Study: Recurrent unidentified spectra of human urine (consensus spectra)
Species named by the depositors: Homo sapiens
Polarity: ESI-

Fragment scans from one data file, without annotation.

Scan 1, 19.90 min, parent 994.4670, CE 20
113.0243 <5.3>
175.0247 <4.1>
383.1538 <4.5>
451.1515 <2.1>
452.1928 <100.0>
541.2660 <19.2>

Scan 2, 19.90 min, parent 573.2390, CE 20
96.9596 <1.2>
113.0243 <5.3>
175.0247 <3.5>
193.0350 <1.9>
227.0379 <0.8>
245.0795 <0.8>
273.1710 <1.3>
397.1399 <1.0>
505.0796 <0.6>
505.1992 <2.9>
513.2721 <0.6>
573.2382 <100.0>

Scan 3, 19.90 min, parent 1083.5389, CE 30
113.0233 <2.2>
541.2649 <100.0>
542.2678 <3.2>

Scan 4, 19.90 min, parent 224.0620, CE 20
96.9600 <12.5>
178.0510 <0.5>
224.0619 <100.0>

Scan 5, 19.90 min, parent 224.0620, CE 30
96.9600 <100.0>
224.0620 <49.7>

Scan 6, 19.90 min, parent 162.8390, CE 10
125.8729 <0.5>
162.8389 <100.0>

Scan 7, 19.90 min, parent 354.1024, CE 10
165.0921 <0.5>
354.1020 <100.0>

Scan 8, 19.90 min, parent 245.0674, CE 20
79.9573 <2.3>
80.9650 <1.0>
96.9600 <7.9>
180.9894 <0.7>
227.1290 <0.5>
245.0673 <100.0>

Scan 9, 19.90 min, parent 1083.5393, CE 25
541.2652 <100.0>

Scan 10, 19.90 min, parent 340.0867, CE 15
260.1294 <25.4>
272.0936 <0.5>
340.0863 <100.0>

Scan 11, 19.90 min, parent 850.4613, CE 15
383.1539 <2.2>
525.2708 <4.4>
541.2657 <100.0>
551.2865 <6.8>
581.2971 <3.0>
640.3711 <2.9>

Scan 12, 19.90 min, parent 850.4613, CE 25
383.1536 <2.6>
525.2709 <3.2>
541.2657 <100.0>
551.2863 <3.3>

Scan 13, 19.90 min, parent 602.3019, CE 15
112.9853 <0.6>
602.3006 <100.0>

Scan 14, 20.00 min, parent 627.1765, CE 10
187.0063 <100.0>
188.0098 <5.1>

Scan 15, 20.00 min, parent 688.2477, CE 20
187.0056 <100.0>
188.0092 <4.7>

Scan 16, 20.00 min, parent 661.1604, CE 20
187.0057 <100.0>
188.0092 <4.5>

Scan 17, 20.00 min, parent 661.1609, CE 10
187.0062 <100.0>
188.0097 <4.4>
661.1600 <2.5>

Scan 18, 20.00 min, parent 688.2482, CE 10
187.0062 <100.0>
188.0097 <4.5>
688.2466 <3.6>

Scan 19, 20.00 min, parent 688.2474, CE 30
107.0486 <4.1>
187.0056 <100.0>
188.0092 <5.1>

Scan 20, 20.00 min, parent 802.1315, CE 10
187.0060 <83.2>
188.0096 <4.3>
266.9631 <15.8>
375.0206 <100.0>
376.0238 <9.9>
392.0472 <80.1>
393.0502 <8.1>

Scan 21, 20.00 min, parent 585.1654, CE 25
107.0489 <2.5>
187.0059 <100.0>
188.0094 <4.8>
425.0908 <3.7>

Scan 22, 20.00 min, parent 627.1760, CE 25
107.0488 <2.7>
187.0057 <100.0>
188.0093 <5.3>

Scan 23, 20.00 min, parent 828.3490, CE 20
187.0053 <100.0>
188.0088 <4.1>

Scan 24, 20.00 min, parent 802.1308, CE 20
187.0054 <100.0>
188.0089 <4.8>
266.9624 <8.0>
375.0200 <6.3>

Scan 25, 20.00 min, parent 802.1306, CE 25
187.0053 <100.0>
188.0089 <5.1>
266.9624 <2.6>

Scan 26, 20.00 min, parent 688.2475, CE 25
187.0056 <100.0>
188.0091 <4.7>

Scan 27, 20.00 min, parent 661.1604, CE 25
187.0057 <100.0>
188.0092 <4.5>

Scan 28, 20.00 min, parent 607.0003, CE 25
187.0058 <100.0>
188.0093 <4.7>
367.1286 <2.0>
397.0025 <22.9>
398.0055 <2.6>

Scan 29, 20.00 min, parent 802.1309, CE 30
187.0054 <100.0>
188.0089 <4.9>

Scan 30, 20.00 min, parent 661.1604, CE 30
107.0487 <3.5>
187.0056 <100.0>
188.0092 <4.5>

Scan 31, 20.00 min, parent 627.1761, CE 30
107.0488 <4.7>
187.0057 <100.0>
188.0093 <5.0>

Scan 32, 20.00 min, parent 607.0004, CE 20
187.0058 <100.0>
188.0094 <4.7>
367.1288 <2.3>
397.0024 <98.1>
398.0056 <11.4>

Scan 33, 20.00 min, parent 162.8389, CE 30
82.0294 <1.8>
107.0498 <1.1>
119.0498 <1.2>
125.8728 <2.3>
127.8698 <1.0>
147.0320 <0.6>
160.8416 <0.6>
162.8388 <100.0>

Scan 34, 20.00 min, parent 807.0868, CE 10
187.0059 <16.1>
397.0025 <100.0>
398.0056 <9.8>

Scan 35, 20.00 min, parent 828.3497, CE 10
187.0059 <100.0>
188.0095 <4.1>
828.3483 <2.1>

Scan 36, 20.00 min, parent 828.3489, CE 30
107.0483 <4.3>
187.0053 <100.0>
188.0088 <4.2>

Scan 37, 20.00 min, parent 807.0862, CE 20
187.0053 <39.4>
188.0089 <3.3>
189.0012 <2.3>
397.0020 <100.0>
398.0050 <10.2>

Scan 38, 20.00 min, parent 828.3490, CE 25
107.0483 <2.3>
187.0053 <100.0>
188.0088 <4.3>

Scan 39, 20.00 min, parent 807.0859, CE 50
79.9555 <7.3>
80.9633 <2.4>
107.0483 <20.8>
187.0053 <100.0>
188.0088 <5.5>
333.0099 <2.1>
361.1109 <2.3>

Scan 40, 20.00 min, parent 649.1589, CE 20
187.0056 <100.0>
188.0091 <5.5>
461.1423 <3.5>
649.1570 <2.5>

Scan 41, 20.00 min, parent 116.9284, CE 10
73.0293 <2.0>
99.9256 <0.7>
116.9283 <100.0>

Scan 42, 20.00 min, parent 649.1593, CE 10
187.0061 <100.0>
188.0097 <6.0>
649.1574 <27.9>

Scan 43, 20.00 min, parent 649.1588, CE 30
107.0486 <2.9>
187.0056 <100.0>
188.0092 <5.4>
461.1421 <2.6>

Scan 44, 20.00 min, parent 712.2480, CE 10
187.0062 <100.0>
188.0097 <4.4>
712.2456 <3.2>

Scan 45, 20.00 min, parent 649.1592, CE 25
187.0056 <100.0>
188.0092 <5.4>
461.1424 <2.9>

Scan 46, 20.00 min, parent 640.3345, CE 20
187.0057 <83.5>
188.0093 <4.8>
464.3007 <3.2>
640.3332 <100.0>

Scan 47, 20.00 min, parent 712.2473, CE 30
107.0486 <4.2>
187.0055 <100.0>
188.0091 <5.0>

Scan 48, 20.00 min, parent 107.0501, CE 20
107.0500 <100.0>

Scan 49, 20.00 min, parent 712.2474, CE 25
107.0486 <2.0>
187.0056 <100.0>
188.0091 <4.7>

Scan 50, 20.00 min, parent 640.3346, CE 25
113.0229 <2.1>
187.0057 <100.0>
188.0093 <5.6>
464.3008 <10.1>
640.3332 <73.5>

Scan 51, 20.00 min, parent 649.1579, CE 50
79.9557 <16.2>
80.9635 <5.0>
107.0486 <52.1>
108.0519 <2.7>
187.0056 <100.0>
188.0091 <5.2>

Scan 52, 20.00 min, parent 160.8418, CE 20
125.8728 <0.6>
160.8418 <100.0>

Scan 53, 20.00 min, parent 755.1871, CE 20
187.0055 <100.0>
188.0090 <4.5>

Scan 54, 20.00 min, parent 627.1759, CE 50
79.9558 <18.2>
80.9636 <5.0>
107.0487 <62.3>
108.0520 <3.5>
187.0056 <100.0>
188.0091 <5.4>

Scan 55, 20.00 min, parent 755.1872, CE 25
107.0485 <2.2>
187.0054 <100.0>
188.0090 <4.5>

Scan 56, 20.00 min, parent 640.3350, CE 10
187.0062 <100.0>
188.0098 <5.4>
640.3337 <58.1>

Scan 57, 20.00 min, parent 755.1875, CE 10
187.0060 <100.0>
188.0095 <4.3>

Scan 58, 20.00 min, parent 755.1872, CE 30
107.0485 <4.5>
187.0055 <100.0>
188.0091 <4.4>

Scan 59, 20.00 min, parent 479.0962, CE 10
187.0064 <100.0>
188.0100 <5.2>

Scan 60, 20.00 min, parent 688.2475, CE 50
79.9555 <18.9>
80.9633 <5.6>
107.0484 <64.7>
108.0518 <3.2>
187.0054 <100.0>
188.0089 <5.1>

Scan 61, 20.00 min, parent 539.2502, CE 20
113.0229 <1.6>
175.0234 <1.0>
187.0059 <41.2>
188.0092 <2.4>
189.0016 <1.2>
193.0343 <1.4>
350.9832 <2.2>
377.0839 <4.5>
378.0864 <1.4>
379.0885 <2.1>
457.0401 <1.3>
459.0407 <3.1>
460.0408 <1.7>
539.2490 <100.0>

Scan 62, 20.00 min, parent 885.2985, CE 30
79.9553 <2.3>
107.0483 <6.0>
187.0052 <100.0>
188.0088 <4.7>

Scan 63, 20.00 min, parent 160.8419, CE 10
160.0403 <0.6>
160.8418 <100.0>
161.0451 <1.3>
161.0605 <0.6>

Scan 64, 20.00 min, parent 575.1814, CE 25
96.9589 <2.9>
107.0489 <3.3>
113.0231 <2.5>
187.0059 <100.0>
188.0095 <7.8>
189.0019 <3.4>

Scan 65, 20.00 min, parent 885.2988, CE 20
187.0053 <100.0>
188.0089 <4.7>

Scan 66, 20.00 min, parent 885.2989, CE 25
107.0483 <2.6>
187.0054 <100.0>
188.0089 <4.7>

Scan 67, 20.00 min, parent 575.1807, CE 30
107.0489 <5.1>
113.0229 <2.2>
187.0059 <100.0>
188.0094 <6.8>
189.0017 <2.4>

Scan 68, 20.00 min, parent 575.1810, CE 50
79.9560 <20.2>
80.9638 <5.3>
96.9586 <5.0>
107.0488 <66.7>
108.0522 <3.9>
187.0058 <100.0>
188.0094 <5.5>
189.0017 <2.4>
258.9361 <3.4>

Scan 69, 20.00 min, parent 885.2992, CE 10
187.0058 <100.0>
188.0093 <4.5>
885.2970 <8.3>

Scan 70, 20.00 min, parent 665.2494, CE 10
187.0060 <100.0>
188.0095 <5.8>
189.0018 <3.3>

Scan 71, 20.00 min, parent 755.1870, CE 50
79.9556 <18.9>
80.9634 <5.5>
107.0485 <64.4>
108.0518 <3.0>
187.0055 <100.0>
188.0090 <4.7>

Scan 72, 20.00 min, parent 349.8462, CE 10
162.8386 <14.5>
187.0066 <13.3>
222.8500 <2.8>
267.8917 <5.6>
268.8945 <4.1>
269.8886 <100.0>
270.8914 <8.4>

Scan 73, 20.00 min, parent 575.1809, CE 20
187.0059 <100.0>
188.0094 <6.6>
189.0014 <2.3>

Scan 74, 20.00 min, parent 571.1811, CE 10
175.0245 <0.9>
503.1927 <9.8>
571.1803 <100.0>

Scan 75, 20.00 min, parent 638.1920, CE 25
107.0489 <2.3>
187.0058 <100.0>
188.0093 <3.6>
450.0609 <8.2>

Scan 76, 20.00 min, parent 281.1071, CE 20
96.9600 <3.5>
175.1129 <0.8>
201.1497 <4.0>
219.1029 <1.5>
237.1137 <0.8>
263.0929 <1.5>
281.1064 <100.0>

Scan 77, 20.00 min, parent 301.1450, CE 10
301.1448 <100.0>
301.2006 <5.0>

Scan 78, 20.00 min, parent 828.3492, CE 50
79.9552 <15.4>
80.9630 <4.5>
107.0481 <54.2>
108.0514 <2.3>
187.0051 <100.0>
188.0086 <4.2>
377.0829 <2.8>
378.0860 <2.6>

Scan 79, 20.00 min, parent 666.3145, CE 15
113.0240 <4.1>
175.0243 <5.5>
227.0383 <2.5>
357.1016 <72.8>
367.1759 <2.2>
371.1171 <17.8>
379.0831 <6.6>
397.1326 <8.3>
456.2061 <23.2>
500.1969 <9.6>
666.3137 <100.0>

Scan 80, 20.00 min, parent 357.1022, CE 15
357.1017 <100.0>
357.1898 <2.1>

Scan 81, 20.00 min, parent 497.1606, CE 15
113.0242 <1.3>
175.0247 <1.3>
321.1713 <0.6>
321.2070 <1.1>
497.1603 <100.0>

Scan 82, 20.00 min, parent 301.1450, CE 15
301.1449 <100.0>
301.1996 <4.3>

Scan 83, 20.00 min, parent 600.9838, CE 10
187.0063 <9.1>
188.0098 <0.8>
412.9683 <0.7>
413.0150 <1.2>
521.0255 <6.7>
522.0285 <0.8>
600.9823 <100.0>

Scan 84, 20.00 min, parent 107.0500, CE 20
107.0499 <100.0>

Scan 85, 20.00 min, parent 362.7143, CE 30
85.0287 <4.6>
107.0494 <42.0>
108.0528 <21.3>
113.0238 <5.8>
126.9042 <29.4>
187.0064 <6.7>
189.0019 <10.7>
233.1215 <7.3>
234.9194 <34.3>
236.9161 <4.6>
254.7742 <17.3>
254.9420 <7.9>
333.2066 <12.0>
362.7138 <100.0>

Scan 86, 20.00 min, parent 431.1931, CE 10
113.0243 <26.2>
114.0275 <3.8>
175.0247 <35.4>
176.0279 <9.9>
193.0354 <16.6>
194.0384 <5.5>
238.0775 <3.8>
256.1638 <4.2>
387.2034 <6.4>
388.2061 <100.0>

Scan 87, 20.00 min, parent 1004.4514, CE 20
113.0243 <2.9>
462.1775 <25.4>
463.1812 <2.1>
539.2503 <3.0>
540.2535 <3.6>
541.2657 <100.0>

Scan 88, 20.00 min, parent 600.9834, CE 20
187.0058 <21.5>
412.9675 <15.0>
441.0683 <9.3>
521.0251 <100.0>
522.0283 <17.5>
600.9820 <16.7>

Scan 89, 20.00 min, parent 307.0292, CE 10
227.0716 <7.4>
307.0290 <100.0>

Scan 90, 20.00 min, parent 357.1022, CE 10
357.1017 <100.0>
357.1897 <1.7>

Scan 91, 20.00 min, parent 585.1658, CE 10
187.0063 <100.0>
188.0098 <4.8>
